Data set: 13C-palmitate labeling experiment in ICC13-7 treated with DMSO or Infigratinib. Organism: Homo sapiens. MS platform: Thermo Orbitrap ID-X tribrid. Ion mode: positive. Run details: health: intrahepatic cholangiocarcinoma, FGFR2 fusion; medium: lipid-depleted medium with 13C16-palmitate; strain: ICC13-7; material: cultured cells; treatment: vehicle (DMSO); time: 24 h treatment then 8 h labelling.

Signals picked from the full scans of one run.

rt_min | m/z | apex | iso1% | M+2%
8.97 | 412.168 | 5.7e4 | 24 | 22
8.97 | 410.153 | 5.5e4 | - | -
8.97 | 427.165 | 4.1e4 | - | -
8.97 | 434.150 | 3.2e4 | - | -
8.97 | 410.254 | 3.2e4 | - | -
8.97 | 416.231 | 2.3e4 | - | -
8.97 | 423.112 | 1.8e4 | - | -
8.97 | 426.187 | 1.4e4 | - | -
8.97 | 433.190 | 1.3e4 | - | -
8.97 | 425.227 | 1.3e4 | - | -
8.97 | 351.147 | 1.1e4 | 15 | 2
8.97 | 432.259 | 8.6e3 | - | -
8.97 | 415.136 | 7.6e3 | - | -
8.97 | 431.250 | 6.6e3 | - | -
8.97 | 439.212 | 4.9e3 | - | -
8.97 | 409.134 | 4.2e3 | - | -
8.97 | 395.154 | 4.1e3 | 13 | 3
8.97 | 377.143 | 2.4e3 | 19 | -
9.05 | 422.205 | 6.7e5 | 5 | 4
9.05 | 418.210 | 2.3e5 | 16 | -
9.05 | 413.165 | 2.0e5 | 6 | -
9.05 | 430.191 | 1.5e5 | 22 | -
9.05 | 405.101 | 1.5e5 | 10 | 9
9.05 | 404.105 | 9.9e4 | 15 | 18
9.05 | 429.195 | 3.8e4 | - | -
9.05 | 400.200 | 3.1e4 | - | -
9.05 | 439.071 | 2.7e4 | - | -
9.05 | 427.180 | 2.4e4 | - | -
9.05 | 435.131 | 1.8e4 | - | -
9.05 | 369.158 | 1.8e4 | 6 | 4
9.05 | 432.152 | 1.7e4 | - | -
9.05 | 425.301 | 1.7e4 | - | -
9.05 | 419.316 | 1.3e4 | - | -
9.05 | 406.191 | 1.2e4 | - | -
9.05 | 411.131 | 1.1e4 | - | -
9.05 | 406.210 | 1.1e4 | - | -
9.05 | 414.142 | 9.8e3 | - | -
9.05 | 401.121 | 7.9e3 | - | -
9.05 | 409.127 | 7.6e3 | - | -
9.05 | 424.270 | 7.0e3 | - | -
9.05 | 387.124 | 4.0e3 | - | -
9.05 | 383.173 | 1.4e3 | 17 | -
9.05 | 361.094 | 1.1e3 | 26 | -
9.05 | 397.115 | 1.1e3 | - | -
9.05 | 393.120 | 1.1e3 | 20 | -
9.05 | 389.121 | 1.1e3 | - | -
9.13 | 427.161 | 2.6e6 | 12 | 3
9.13 | 425.139 | 5.0e4 | 16 | 38
9.13 | 432.226 | 4.5e4 | - | -
9.13 | 422.111 | 3.1e4 | - | -
9.13 | 401.184 | 2.9e4 | 25 | -
9.13 | 420.190 | 2.5e4 | - | -
9.13 | 422.212 | 2.0e4 | - | -
9.13 | 413.139 | 1.8e4 | - | -
9.13 | 403.108 | 1.5e4 | - | -
9.13 | 409.188 | 1.3e4 | - | -
9.13 | 428.175 | 1.2e4 | - | -
9.13 | 404.111 | 1.1e4 | - | -
9.13 | 431.384 | 9.4e3 | - | -
9.13 | 438.235 | 8.5e3 | - | -
9.13 | 438.074 | 7.0e3 | - | -
9.13 | 421.115 | 7.0e3 | - | -
9.13 | 407.168 | 5.6e3 | - | -
9.13 | 407.327 | 4.5e3 | - | -
9.20 | 433.201 | 6.6e6 | 13 | 1
9.20 | 409.150 | 4.3e5 | 17 | 3
9.20 | 434.199 | 2.4e5 | 26 | 3
9.20 | 405.134 | 1.7e5 | 12 | 28
9.20 | 435.146 | 1.5e5 | 14 | 6
9.20 | 413.184 | 9.7e4 | 18 | -
9.20 | 434.150 | 3.8e4 | - | -
9.20 | 426.120 | 1.7e4 | - | -
9.20 | 403.217 | 1.1e4 | - | -
9.20 | 404.231 | 1.0e4 | - | -
9.20 | 431.150 | 8.3e3 | - | -
9.20 | 422.161 | 8.2e3 | - | -
9.20 | 437.197 | 6.4e3 | - | -
9.20 | 414.321 | 6.1e3 | - | -
9.20 | 416.213 | 6.1e3 | - | -
9.20 | 412.181 | 5.6e3 | - | -
9.20 | 361.169 | 5.4e3 | 10 | -
9.20 | 373.169 | 5.1e3 | 13 | -
9.28 | 408.149 | 3.6e5 | 6 | 21
9.28 | 426.160 | 2.1e5 | 4 | 49
9.28 | 404.195 | 1.8e5 | 15 | 5
9.28 | 407.153 | 7.9e4 | 36 | 29
9.28 | 436.221 | 7.3e4 | 15 | -
9.28 | 425.163 | 6.2e4 | - | -
9.28 | 424.186 | 4.9e4 | 11 | -
9.28 | 415.216 | 4.4e4 | 14 | -
9.28 | 419.150 | 4.4e4 | 20 | 51
9.28 | 422.165 | 4.2e4 | 43 | -
9.28 | 427.230 | 2.5e4 | - | -
9.28 | 416.373 | 2.3e4 | - | -
9.28 | 436.167 | 1.9e4 | - | -
9.28 | 407.173 | 1.7e4 | 38 | -
9.28 | 430.247 | 1.6e4 | - | -
9.28 | 421.169 | 9.7e3 | - | -
9.28 | 405.141 | 8.7e3 | - | -
9.28 | 428.183 | 7.0e3 | - | -
